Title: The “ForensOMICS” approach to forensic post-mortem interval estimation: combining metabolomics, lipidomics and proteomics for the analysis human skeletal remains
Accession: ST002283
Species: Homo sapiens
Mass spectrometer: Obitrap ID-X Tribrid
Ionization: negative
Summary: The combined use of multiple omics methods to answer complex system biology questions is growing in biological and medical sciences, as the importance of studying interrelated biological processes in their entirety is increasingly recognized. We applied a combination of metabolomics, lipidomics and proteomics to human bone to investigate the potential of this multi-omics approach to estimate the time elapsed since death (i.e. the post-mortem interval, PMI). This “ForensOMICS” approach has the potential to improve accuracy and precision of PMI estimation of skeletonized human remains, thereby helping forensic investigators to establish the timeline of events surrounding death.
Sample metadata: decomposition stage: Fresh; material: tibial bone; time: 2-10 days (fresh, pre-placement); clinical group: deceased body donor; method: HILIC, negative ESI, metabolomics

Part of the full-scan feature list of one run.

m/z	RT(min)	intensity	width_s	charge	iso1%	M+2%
864.660	9.08	3.4e4	7	-	-	-
718.364	9.08	3.0e4	5	-	-	-
799.650	9.09	3.0e4	5	-	-	-
629.489	9.10	1.3e5	5	1	43	32
1087.723	9.10	4.8e4	6	-	-	-
529.460	9.10	3.4e4	4	-	-	-
733.550	9.10	3.2e4	8	-	-	-
528.290	9.10	3.0e4	4	-	-	-
1123.713	9.10	3.0e4	3	-	-	-
701.610	9.11	3.6e4	4	-	-	-
1130.734	9.11	3.0e4	12	-	-	-
903.687	9.12	4.8e4	27	-	-	-
940.710	9.13	1.1e5	15	-	-	-
1005.757	9.13	7.8e4	17	1	74	-
959.713	9.13	6.7e4	13	-	-	-
377.242	9.13	4.0e4	5	-	-	-
751.500	9.13	3.1e4	35	-	-	-
682.525	9.14	1.2e5	6	-	-	-
1022.741	9.14	5.5e4	15	-	-	-
379.920	9.14	3.0e4	32	-	-	-
1035.726	9.15	1.4e5	16	-	-	-
1010.754	9.15	1.2e5	21	1	55	-
692.617	9.15	1.1e5	5	1	52	-
1039.740	9.15	7.6e4	14	-	-	-
1113.736	9.15	6.1e4	5	-	-	-
759.612	9.15	4.6e4	15	1	74	-
1107.724	9.15	4.1e4	16	1	58	-
491.315	9.15	4.1e4	38	-	-	-
446.261	9.15	3.8e4	12	-	-	-
984.734	9.16	1.3e5	15	1	71	-
859.626	9.16	9.6e4	5	-	-	-
881.663	9.16	6.6e4	13	-	-	-
708.544	9.16	5.3e4	6	-	-	-
626.570	9.16	5.2e4	5	-	-	-
832.450	9.16	5.2e4	75	-	-	-
1057.753	9.16	4.3e4	5	-	-	-
1081.709	9.16	4.2e4	16	-	-	-
1059.826	9.16	3.3e4	15	1	93	-
716.594	9.16	2.9e4	4	-	-	-
922.656	9.17	1.1e5	5	1	61	30
981.718	9.17	1.1e5	20	-	-	-
1043.728	9.17	4.6e4	14	-	-	-
1038.737	9.17	3.0e4	16	-	-	-
1041.755	9.18	1.1e5	27	-	-	-
1020.780	9.18	4.2e4	4	-	-	-
697.408	9.18	3.5e4	9	-	-	-
489.342	9.18	3.1e4	9	-	-	-
896.583	9.18	2.9e4	10	-	-	-
980.700	9.19	4.9e4	6	-	-	-
995.660	9.19	4.8e4	5	1	51	-
596.559	9.19	4.2e4	4	-	-	-
990.641	9.19	3.1e4	6	-	-	-
1129.729	9.20	3.6e4	13	-	-	-
1036.735	9.21	1.3e5	12	1	60	-
696.612	9.21	1.0e5	12	1	50	-
1019.776	9.21	6.5e4	6	-	-	-
1051.712	9.21	2.9e4	10	-	-	-
1023.746	9.22	1.4e5	42	1	65	-
895.682	9.22	6.6e4	18	-	-	-
979.700	9.22	6.2e4	5	-	-	-
1101.872	9.22	3.9e4	13	-	-	-
625.260	9.22	2.9e4	44	-	-	-
1042.758	9.23	7.3e4	29	-	-	-
640.622	9.23	5.5e4	6	1	59	-
841.563	9.23	5.4e4	18	-	-	-
1072.709	9.23	4.9e4	6	1	59	-
1103.710	9.23	4.4e4	13	1	73	-
758.465	9.23	3.2e4	20	-	-	-
897.695	9.23	2.9e4	20	-	-	-
693.537	9.24	1.0e5	74	-	-	-
1059.726	9.24	7.0e4	18	-	-	-
964.629	9.24	6.7e4	5	-	-	-
648.591	9.24	4.6e4	7	-	-	-
915.697	9.24	4.0e4	13	-	-	-
1087.719	9.24	3.9e4	6	-	-	-
458.859	9.24	3.2e4	3	-	-	-
704.600	9.24	3.1e4	2	-	-	-
918.661	9.24	3.1e4	3	-	-	-
928.687	9.25	1.3e5	10	-	-	-
1083.725	9.25	3.9e4	21	-	-	-
1065.721	9.25	3.8e4	18	1	59	-
969.645	9.25	3.8e4	5	-	-	-
1108.727	9.25	3.0e4	5	-	-	-
1033.710	9.26	5.5e4	8	1	74	-
1092.741	9.26	3.5e4	5	-	-	-
601.376	9.26	3.1e4	12	-	-	-
1091.738	9.26	3.1e4	12	-	-	-
717.565	9.26	2.9e4	13	-	-	-
963.629	9.26	2.9e4	5	-	-	-
840.563	9.27	9.6e4	78	-	-	-
612.547	9.27	5.8e4	3	1	38	-
917.659	9.27	4.3e4	12	-	-	-
944.679	9.27	4.1e4	30	-	-	-
377.299	9.27	3.2e4	22	-	-	-
1127.712	9.27	2.9e4	8	-	-	-
1060.730	9.28	5.3e4	12	-	-	-
1114.738	9.28	5.2e4	5	-	-	-
430.926	9.28	3.2e4	7	-	-	-
720.407	9.28	3.1e4	27	-	-	-
645.597	9.29	5.0e4	4	-	-	-
